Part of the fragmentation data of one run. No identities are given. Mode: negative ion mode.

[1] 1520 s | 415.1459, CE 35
- DOMINANT [50-100%]: 369.2049

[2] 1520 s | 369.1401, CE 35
- DOMINANT [50-100%]: 237.0902
- MAJOR [15-50%]: 160.9732
- MINOR [4-15%]: 233.0170	249.0696	293.0704
- TRACE [0-4%]: 113.1376	125.1199	143.0830	148.9280	158.9795	190.9615	253.1285	309.1838	323.0721	325.1927	350.2727	351.2569

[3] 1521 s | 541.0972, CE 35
- DOMINANT [50-100%]: 475.2608	523.2072
- MAJOR [15-50%]: 345.2217	377.1100	386.9397	410.9659	439.0874	457.0668	489.1143	495.2141	507.2326
- MINOR [4-15%]: 199.0828	257.1322	327.2158	413.1245	419.1519	431.1675	463.3202	464.9523	474.1456	506.3659	522.2936

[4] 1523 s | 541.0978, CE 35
- DOMINANT [50-100%]: 475.1434	523.1799
- MAJOR [15-50%]: 345.1919	377.0690	387.0186	411.1685	457.1836	489.2894	507.1346	522.5662
- MINOR [4-15%]: 199.0447	257.0926	275.1948	322.9987	327.1733	399.1067	431.2656	437.0721	439.0330	465.2521	495.2305	506.4458

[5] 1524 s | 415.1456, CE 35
- DOMINANT [50-100%]: 369.2002

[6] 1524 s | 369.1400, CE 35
- DOMINANT [50-100%]: 237.0973
- MINOR [4-15%]: 160.9364	233.0970	249.0561	292.9883	323.0815
- TRACE [0-4%]: 124.9316	149.0425	159.0122	191.0556	351.1220

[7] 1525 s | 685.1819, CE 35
- DOMINANT [50-100%]: 667.1246	668.1531
- MAJOR [15-50%]: 521.1752	581.1637	625.1342	626.1957
- MINOR [4-15%]: 303.0991	321.0552	345.0212	363.0084	522.2130	539.1863	582.2906
- TRACE [0-4%]: 217.0009	218.1740	304.2524	322.1199	345.9855	364.0721	437.2076	479.1727	540.1382

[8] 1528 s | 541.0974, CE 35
- DOMINANT [50-100%]: 475.2740	523.2410
- MAJOR [15-50%]: 257.0703	345.2635	377.2300	387.2640	411.1633	439.1861	457.2714	474.3591	489.2750	507.2872	522.1253
- MINOR [4-15%]: 199.1615	322.8815	327.2039	399.1339	431.1288	456.4169	465.0534	495.2233	506.4037

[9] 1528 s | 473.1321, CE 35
- DOMINANT [50-100%]: 455.2137
- MAJOR [15-50%]: 279.1011
- MINOR [4-15%]: 375.2072	413.2402	437.2487
- TRACE [0-4%]: 156.9923	174.9364	261.1400	321.2368	337.1433	349.0940	377.0836	393.2477	395.2101	409.1758	419.1701	427.1952

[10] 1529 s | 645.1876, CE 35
- DOMINANT [50-100%]: 585.2029
- MAJOR [15-50%]: 513.2626	567.1652
- MINOR [4-15%]: 435.0433	453.1826	603.2609
- TRACE [0-4%]: 321.0559	381.1984	420.9857	471.1232	481.2415	495.0952	525.0908	535.2291	543.2335	553.1424	613.1304

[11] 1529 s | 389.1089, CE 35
- DOMINANT [50-100%]: 113.0460	119.0121	227.0597
- MAJOR [15-50%]: 143.0021	209.0365	226.0849	273.1245	343.2381	371.0355
- MINOR [4-15%]: 131.0287	153.0757	164.0582	168.1698	225.1178	242.9094	300.2064	317.0507	325.8635	345.0265	358.8994
- TRACE [0-4%]: 237.2599	357.3070

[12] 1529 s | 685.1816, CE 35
- DOMINANT [50-100%]: 667.1613
- MAJOR [15-50%]: 521.1254	581.1626	625.1028	668.1441
- MINOR [4-15%]: 303.1624	320.9650	345.0898	363.0682	522.1671	539.0654	540.2137	582.1494	626.2203
- TRACE [0-4%]: 217.0456	322.1295	364.2177	437.0347	438.3455

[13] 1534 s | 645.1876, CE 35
- DOMINANT [50-100%]: 585.1620
- MAJOR [15-50%]: 453.1987	513.1226	567.2280
- MINOR [4-15%]: 603.3023
- TRACE [0-4%]: 321.1708	377.0856	381.2583	403.1325	435.2147	471.2523	481.2280	495.2044	525.2013	535.2497	543.2942	553.0843	613.2984

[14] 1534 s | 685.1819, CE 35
- DOMINANT [50-100%]: 667.1363
- MAJOR [15-50%]: 521.2524	581.1879	668.0812
- MINOR [4-15%]: 303.1640	321.1157	344.9980	363.0400	522.1456	539.0513	582.2465	625.1428	626.2440
- TRACE [0-4%]: 217.0520	259.0461	285.2266	303.9687	322.1706	346.0976	364.1017	437.1650	540.1070

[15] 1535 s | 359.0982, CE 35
- DOMINANT [50-100%]: 197.0913
- MAJOR [15-50%]: 118.9652	179.1018
- MINOR [4-15%]: 112.9935	135.1332	153.1232	311.9625	313.1605	315.0817
- TRACE [0-4%]: 124.9117	131.0272	136.9397	142.8813	149.0150	177.1691	211.0571	213.0544	242.9492	269.2460	280.9968	316.0775	341.2365

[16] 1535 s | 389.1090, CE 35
- DOMINANT [50-100%]: 227.0566
- MAJOR [15-50%]: 113.0347	119.0783	209.0500	345.1307
- MINOR [4-15%]: 125.1466	131.0134	143.0774	153.1027	192.8778	225.9623	301.0121	313.2190	329.0239	340.9290	342.9069	371.1319
- TRACE [0-4%]: 164.8770	197.1510	305.1862	335.2125	342.0956

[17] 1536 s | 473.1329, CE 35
- DOMINANT [50-100%]: 455.1367
- MAJOR [15-50%]: 279.1158
- MINOR [4-15%]: 157.0069	375.0587	393.1674	413.1712	426.9862	437.1653
- TRACE [0-4%]: 174.9973	227.0566	264.9686	337.0838	349.1108	377.2093	388.9898	395.2574	409.1948	419.2667

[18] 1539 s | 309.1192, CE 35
- DOMINANT [50-100%]: 147.0006
- MAJOR [15-50%]: 101.0319	129.0791
- MINOR [4-15%]: 113.0858	119.0349	160.9572	178.9327	200.9133	257.1665	263.2091	275.1970	291.1331
- TRACE [0-4%]: 130.8809	143.0455	145.0140	181.1165	189.1504	265.0050

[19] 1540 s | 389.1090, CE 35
- DOMINANT [50-100%]: 227.1149
- MAJOR [15-50%]: 118.9118	142.9640	345.2196	371.1832
- MINOR [4-15%]: 113.1087	125.0813	153.0753	160.9681	164.9111	180.9177	192.1224	198.0370	208.9407	217.2662	225.0822	226.0754	291.1689	340.9381	343.2968
- TRACE [0-4%]: 203.1273	305.0887

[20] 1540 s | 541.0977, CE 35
- DOMINANT [50-100%]: 475.1442	507.1628	523.0560
- MAJOR [15-50%]: 345.2213	377.1332	387.1803	411.2024	457.1892	476.1755	489.0929	524.1851
- MINOR [4-15%]: 199.0479	257.0818	322.9333	327.2505	431.1410	437.1363	439.2195	458.2246	463.2108	465.1214	508.1978

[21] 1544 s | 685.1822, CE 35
- DOMINANT [50-100%]: 667.1011
- MAJOR [15-50%]: 521.1747	581.2875
- MINOR [4-15%]: 303.0903	321.0472	345.0574	539.0983	625.1060
- TRACE [0-4%]: 363.0109	437.1754	643.2540

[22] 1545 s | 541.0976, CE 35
- DOMINANT [50-100%]: 475.1802	507.1375	523.0573
- MAJOR [15-50%]: 257.0787	345.1981	377.1443	411.0887	457.1636	476.2738	489.0615	524.0916
- MINOR [4-15%]: 275.2517	322.9643	327.1278	387.1361	431.1436	439.1813	458.2057	463.2125	465.1467	505.1324	508.1964

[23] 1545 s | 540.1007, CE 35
- DOMINANT [50-100%]: 474.2394	506.1759	522.2182
- MAJOR [15-50%]: 344.1736	376.1373	386.1032	410.1616	456.2582	488.1663	521.3157
- MINOR [4-15%]: 256.0712	257.0977	326.1857	345.1691	377.1942	387.1710	411.1248	412.1813	430.0463	438.2498	462.2615	473.1748

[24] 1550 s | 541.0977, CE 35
- DOMINANT [50-100%]: 475.1928	507.2319	523.1435
- MAJOR [15-50%]: 257.1217	345.2460	377.1362	387.2758	411.1190	439.2485	457.1613	489.1904	522.2722
- MINOR [4-15%]: 199.1304	275.2125	323.1093	327.2042	431.2681	456.4081	463.2484	465.2234	474.1307	506.3051

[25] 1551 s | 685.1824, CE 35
- DOMINANT [50-100%]: 667.1186
- MAJOR [15-50%]: 521.0533	581.1985
- MINOR [4-15%]: 321.0602	345.0130	539.1210	625.0887
- TRACE [0-4%]: 303.1194	363.0045	437.0989	643.2928

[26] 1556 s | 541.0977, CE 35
- DOMINANT [50-100%]: 475.1859	507.1445	523.1047
- MAJOR [15-50%]: 257.1102	345.2542	377.2053	387.2045	411.0600	439.2485	457.2596	474.1701	489.1625	522.0775
- MINOR [4-15%]: 275.2522	327.1622	376.2633	399.1264	431.3004	456.2217	463.2936	465.1022	506.1820

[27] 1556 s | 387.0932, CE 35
- DOMINANT [50-100%]: 152.9887	225.0903
- MAJOR [15-50%]: 197.1033	266.9865
- MINOR [4-15%]: 122.9566	138.0764	327.1068	341.1221
- TRACE [0-4%]: 161.0302	163.0458	182.0846	195.0232	239.0017	297.0382	315.1078	340.1997	369.1946

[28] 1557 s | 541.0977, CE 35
- DOMINANT [50-100%]: 475.1496	507.1842	523.1367
- MAJOR [15-50%]: 345.2141	377.0848	411.0719	457.1495	476.1697	489.0761	524.2184
- MINOR [4-15%]: 199.0756	257.0941	275.1545	322.9891	327.1233	387.2017	431.2200	439.1514	458.2059	463.1785	465.1102	508.1709

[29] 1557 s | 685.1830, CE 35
- DOMINANT [50-100%]: 667.0896
- MAJOR [15-50%]: 521.1666
- MINOR [4-15%]: 321.0096	345.1658	539.1815	581.1790	625.0744
- TRACE [0-4%]: 303.1220	363.1486	479.0861

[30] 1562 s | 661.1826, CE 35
- DOMINANT [50-100%]: 471.2148	629.1567
- MAJOR [15-50%]: 585.2517	643.2169
- MINOR [4-15%]: 411.2321	453.1304	495.1724	513.1496	567.2573	601.2072	619.2260
- TRACE [0-4%]: 317.1896	393.1783	429.2781	435.2347	525.3029	535.2101	549.2662	569.2711	587.1230	611.0989	617.2142

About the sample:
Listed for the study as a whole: Petroselinum crispum, blank sample
Instrument: LTQ-FT (Thermo Fisher Scientific)
Sample: treatment: greenhouse grown, 15N labeled; tissue: shoot; organism: Petroselinum crispum; cultivar: Paramount
Dataset: LC-MS analysis of parsley
Repository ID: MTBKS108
